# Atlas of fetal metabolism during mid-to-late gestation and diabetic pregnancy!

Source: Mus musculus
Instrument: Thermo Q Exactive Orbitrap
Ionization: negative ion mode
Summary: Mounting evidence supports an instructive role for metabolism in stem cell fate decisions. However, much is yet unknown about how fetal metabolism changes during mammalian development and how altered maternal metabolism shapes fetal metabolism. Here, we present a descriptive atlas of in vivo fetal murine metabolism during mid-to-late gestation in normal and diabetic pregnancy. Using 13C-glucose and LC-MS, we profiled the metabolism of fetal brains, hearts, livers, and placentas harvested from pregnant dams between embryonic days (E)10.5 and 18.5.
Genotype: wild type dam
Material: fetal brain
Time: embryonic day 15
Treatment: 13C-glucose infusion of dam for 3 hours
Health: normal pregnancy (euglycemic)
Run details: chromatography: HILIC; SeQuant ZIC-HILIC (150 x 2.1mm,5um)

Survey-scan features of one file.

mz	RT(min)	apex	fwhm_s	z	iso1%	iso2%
124.0059	23.58	2.8e4	115	-	-	-
94.9823	23.64	1.8e4	132	-	-	-
183.0280	23.70	1.1e5	18	-	-	-
182.9873	23.70	9.8e4	54	-	-	-
185.0257	23.70	3.7e4	51	-	-	-
95.0034	23.70	2.4e4	112	-	-	-
335.9012	23.70	2.4e4	129	-	-	-
166.0294	23.70	2.0e4	153	-	-	-
166.0604	23.70	1.3e4	76	-	-	-
126.9035	23.70	1.2e4	129	-	-	-
518.8476	23.70	1.2e4	112	-	-	-
114.9348	23.77	4.3e4	144	-	-	-
396.0245	23.77	3.4e4	148	-	-	-
137.9391	23.83	2.0e5	50	-	-	-
439.8744	23.83	1.3e4	205	-	-	-
333.1115	23.83	1.1e4	72	-	-	-
182.8987	23.89	8.1e4	44	-	-	-
184.9367	23.89	4.6e4	64	-	-	-
306.0758	23.89	2.0e4	183	-	-	-
540.8300	23.94	1.1e4	151	-	-	-
137.9391	24.01	2.0e5	101	-	-	-
186.9323	24.01	1.9e4	147	-	-	-
185.1171	24.01	1.5e4	185	-	-	-
182.9546	24.07	1.1e5	81	-	-	-
139.9367	24.07	2.9e4	119	-	-	-
94.9542	24.12	2.7e4	110	-	-	-
184.9369	24.19	4.2e4	122	-	-	-
184.9856	24.19	3.0e4	61	-	-	-
166.0751	24.19	1.5e4	54	-	-	-
184.9514	24.25	3.6e4	96	-	-	-
94.9689	24.25	2.2e4	40	-	-	-
338.8943	24.25	1.3e4	190	-	-	-
257.2388	24.25	1.2e4	87	-	-	-
136.9470	24.31	1.8e4	141	-	-	-
106.0396	24.37	1.3e5	14	-	-	-
184.8922	24.37	4.5e4	72	-	-	-
166.0763	24.37	2.1e4	51	-	-	-
277.1833	24.37	1.4e4	144	-	-	-
163.0601	24.37	1.2e4	204	-	-	-
441.8704	24.37	1.2e4	105	-	-	-
182.9420	24.43	2.9e4	29	-	-	-
94.9890	24.43	2.4e4	51	-	-	-
95.0044	24.43	1.8e4	72	-	-	-
480.8634	24.49	1.2e4	173	-	-	-
182.9552	24.55	1.1e5	119	-	-	-
104.9986	24.55	2.3e4	219	-	-	-
79.9555	24.55	2.3e4	123	-	-	-
300.9097	24.55	1.4e4	251	-	-	-
440.8710	24.61	2.7e4	155	-	-	-
182.9350	24.73	1.3e5	36	-	-	-
182.8952	24.73	7.8e4	29	-	-	-
94.9916	24.73	4.7e4	104	-	-	-
302.9271	24.73	3.0e4	191	-	-	-
94.9693	24.73	2.4e4	105	-	-	-
379.9079	24.73	2.3e4	155	-	-	-
83.0236	24.85	1.2e4	43	-	-	-
380.9045	24.91	4.3e4	184	-	-	-
184.9524	24.91	3.6e4	108	-	-	-
346.9342	24.91	1.1e4	151	-	-	-
169.1218	24.97	1.2e4	180	-	-	-
216.9640	24.97	1.2e4	197	-	-	-
182.9909	25.03	1.2e5	26	-	-	-
94.9760	25.03	1.2e4	86	-	-	-
169.0858	25.09	1.9e4	129	-	-	-
182.9238	25.09	1.0e4	76	-	-	-
301.9307	25.15	1.8e4	148	-	-	-
424.9114	25.15	1.1e4	126	-	-	-
169.0856	25.21	1.4e4	43	-	-	-
381.9040	25.21	1.3e4	155	-	-	-
182.9988	25.27	2.8e4	18	-	-	-
182.9813	25.27	2.3e4	33	-	-	-
165.9956	25.27	2.2e4	79	-	-	-
184.9518	25.33	3.9e4	69	-	-	-
184.9850	25.39	2.8e4	18	-	-	-
182.9873	25.45	9.0e4	22	-	-	-
181.0857	25.63	1.2e4	29	-	-	-
182.9548	25.69	1.4e5	154	-	-	-
184.9519	25.69	4.6e4	58	-	-	-
182.9988	25.69	3.0e4	36	-	-	-
166.0452	25.69	1.8e4	54	-	-	-
182.9826	25.75	2.6e4	57	-	-	-
182.8956	25.87	1.3e5	18	-	-	-
185.0246	25.87	3.4e4	86	-	-	-
167.0524	25.87	1.8e4	242	-	-	-
182.9337	25.99	1.1e5	18	-	-	-
182.9561	26.05	1.3e5	82	-	-	-
79.9555	26.05	2.5e4	61	-	-	-
95.0042	26.05	1.5e4	125	-	-	-
169.0857	26.11	1.1e4	28	-	-	-
182.9445	26.17	2.9e4	42	-	-	-
183.0294	26.22	1.6e5	125	-	-	-
166.0458	26.22	1.8e4	36	-	-	-
184.9517	26.28	4.4e4	96	-	-	-
182.8980	26.40	1.5e5	67	-	-	-
182.9375	26.46	1.4e5	18	-	-	-
184.8948	26.46	4.4e4	43	-	-	-
184.9896	26.46	4.1e4	29	-	-	-
166.1114	26.46	1.9e4	74	-	-	-
182.9293	26.52	5.6e4	32	-	-	-
184.9367	26.52	2.5e4	82	-	-	-
166.0601	26.58	1.7e4	39	-	-	-
169.0858	26.58	1.6e4	25	-	-	-
166.0288	26.70	2.4e4	50	-	-	-
165.9960	26.76	2.4e4	75	-	-	-
116.9271	26.94	5.4e4	14	-	-	-
79.9555	27.05	2.7e4	57	-	-	-
94.9915	27.23	2.7e4	42	-	-	-
182.9548	27.29	1.5e5	85	-	-	-
182.9872	27.29	9.3e4	25	-	-	-
184.9521	27.29	4.7e4	103	-	-	-
167.0524	27.29	2.0e4	32	-	-	-
169.0856	27.35	1.4e4	32	-	-	-
182.9417	27.47	2.1e4	42	-	-	-
184.9938	27.47	1.6e4	114	-	-	-
183.0268	27.82	1.4e5	28	-	-	-
